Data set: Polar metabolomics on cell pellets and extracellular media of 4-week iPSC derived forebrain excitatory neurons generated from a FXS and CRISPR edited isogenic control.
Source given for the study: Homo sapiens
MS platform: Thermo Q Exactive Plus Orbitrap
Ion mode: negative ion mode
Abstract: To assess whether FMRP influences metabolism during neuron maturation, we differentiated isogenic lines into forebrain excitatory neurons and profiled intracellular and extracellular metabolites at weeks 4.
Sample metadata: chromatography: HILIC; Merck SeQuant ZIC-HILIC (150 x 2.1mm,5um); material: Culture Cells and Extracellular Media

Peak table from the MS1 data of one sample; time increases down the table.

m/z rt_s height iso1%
136.039 851 9.7e4 -
207.052 851 8.6e4 -
152.082 851 8.6e4 -
96.044 851 8.5e4 -
151.039 851 8.0e4 -
195.067 851 8.0e4 -
298.106 851 7.9e4 -
117.020 852 4.2e5 -
122.043 852 8.0e4 -
181.051 854 9.7e4 -
190.081 857 1.0e5 -
156.041 857 8.5e4 -
201.041 857 8.3e4 -
134.046 858 4.2e5 -
139.014 858 1.6e5 -
140.965 858 1.5e5 -
168.077 858 1.4e5 -
174.030 858 9.9e4 -
92.013 858 9.8e4 -
129.030 858 9.4e4 -
233.068 858 9.2e4 -
131.070 858 8.6e4 -
161.035 858 8.6e4 -
158.943 858 8.1e4 -
195.052 858 8.0e4 -
136.039 858 7.9e4 -
131.060 858 7.8e4 -
188.939 860 8.1e4 -
119.035 862 1.1e5 -
117.020 867 4.3e5 -
84.019 867 2.1e5 -
139.061 867 8.8e4 -
192.088 867 8.1e4 -
131.060 867 7.7e4 -
76.987 868 1.6e5 -
78.958 868 1.6e5 -
185.118 868 9.5e4 -
125.023 868 8.2e4 -
188.939 870 8.4e4 -
194.939 874 8.7e4 -
74.992 876 2.6e5 -
117.055 876 1.1e5 -
117.020 877 4.9e5 -
134.046 877 4.6e5 -
213.089 877 3.2e5 -
218.068 877 2.4e5 -
199.073 877 2.3e5 -
239.105 877 1.7e5 -
137.071 877 1.5e5 -
227.068 877 1.4e5 -
197.057 877 1.2e5 -
175.025 877 1.1e5 -
294.112 877 1.1e5 -
252.100 877 1.0e5 -
99.055 877 1.0e5 -
257.080 877 1.0e5 -
140.034 877 9.9e4 -
252.090 877 9.3e4 -
156.031 877 9.0e4 -
131.060 877 8.6e4 -
170.072 877 8.5e4 -
281.116 877 8.5e4 -
203.068 877 7.8e4 -
156.942 878 1.2e5 -
158.126 878 9.1e4 -
180.957 880 2.8e5 -
150.030 881 7.3e5 -
166.061 881 6.9e5 -
117.020 881 6.7e5 -
111.055 881 6.6e5 -
138.066 881 6.5e5 -
123.019 881 6.4e5 -
94.003 881 6.4e5 -
120.019 881 6.3e5 -
138.030 881 6.2e5 -
146.071 881 6.1e5 -
188.057 881 6.0e5 -
158.046 881 5.9e5 -
173.082 881 5.8e5 -
135.030 881 5.6e5 -
96.008 881 5.5e5 -
147.030 881 5.5e5 -
94.029 881 5.4e5 -
184.062 881 5.4e5 -
228.089 881 5.4e5 -
108.055 881 5.4e5 -
174.066 881 5.2e5 -
113.034 881 5.1e5 -
179.056 881 5.1e5 -
176.046 881 4.7e5 -
158.035 881 4.6e5 -
110.024 881 4.4e5 -
132.019 881 4.4e5 -
159.030 881 4.3e5 -
151.050 881 4.2e5 -
135.019 881 4.2e5 -
76.003 881 4.0e5 -
203.057 881 3.9e5 -
203.093 881 3.9e5 -
164.082 881 3.9e5 -
160.062 881 3.8e5 -
118.004 881 3.8e5 -
89.013 881 3.8e5 -
169.051 881 3.8e5 -
156.056 881 3.7e5 -
177.041 881 3.5e5 -
149.035 881 3.5e5 -
217.073 881 3.4e5 -
165.077 881 3.4e5 -
241.084 881 3.3e5 3
133.059 881 3.2e5 -
190.062 881 3.2e5 -
119.060 881 3.2e5 -
243.100 881 3.2e5 -
155.035 881 3.2e5 -
142.040 881 3.1e5 -
212.094 881 3.1e5 -
229.084 881 3.1e5 -
185.046 881 3.1e5 -
104.024 881 3.1e5 -
232.084 881 3.1e5 -
135.067 881 3.1e5 -
225.089 881 3.1e5 -
226.073 881 2.9e5 -
219.088 881 2.8e5 -
180.077 881 2.8e5 -
143.035 881 2.8e5 -
244.084 881 2.8e5 -
213.078 881 2.8e5 -
211.073 881 2.8e5 -
189.041 881 2.8e5 -
255.100 881 2.6e5 -
220.084 881 2.6e5 -
212.057 881 2.5e5 -
123.030 881 2.5e5 -
230.068 881 2.4e5 -
153.030 881 2.4e5 -
146.046 881 2.4e5 -
115.014 881 2.4e5 -
119.035 881 2.4e5 -
170.046 881 2.4e5 -
100.003 881 2.3e5 -
246.100 881 2.3e5 -
240.089 881 2.3e5 -
126.030 881 2.3e5 -
97.003 881 2.3e5 -
267.100 881 2.2e5 -
242.105 881 2.2e5 3
192.077 881 2.2e5 -
141.066 881 2.1e5 -
215.093 881 2.0e5 -
237.089 881 2.0e5 -
182.056 881 2.0e5 -
94.040 881 2.0e5 -
95.060 881 2.0e5 -
253.084 881 2.0e5 -
126.019 881 1.9e5 -
188.046 881 1.9e5 -
218.104 881 1.9e5 -
155.045 881 1.9e5 -
217.084 881 1.9e5 -
194.056 881 1.9e5 -
182.047 881 1.9e5 -
186.067 881 1.8e5 -
221.068 881 1.8e5 -
167.045 881 1.7e5 -
223.074 881 1.7e5 -
273.111 881 1.7e5 -
153.066 881 1.7e5 -
215.057 881 1.6e5 -
229.073 881 1.6e5 -
285.111 881 1.6e5 -
231.089 881 1.6e5 -
164.057 881 1.6e5 -
186.041 881 1.5e5 -
271.095 881 1.5e5 -
108.032 881 1.5e5 -
258.100 881 1.5e5 -
269.116 881 1.5e5 5
234.100 881 1.4e5 -
127.014 881 1.4e5 -
224.094 881 1.4e5 -
158.054 881 1.4e5 -
222.078 881 1.4e5 -
235.084 881 1.4e5 -
192.088 881 1.4e5 -
216.052 881 1.3e5 -
209.068 881 1.3e5 -
257.116 881 1.3e5 -
231.100 881 1.3e5 -
238.073 881 1.3e5 -
256.084 881 1.2e5 -
129.029 881 1.2e5 -
192.041 881 1.2e5 -
242.068 881 1.2e5 -
268.096 881 1.2e5 -
254.105 881 1.2e5 -
223.083 881 1.1e5 -
251.105 881 1.1e5 7
248.079 881 1.1e5 -
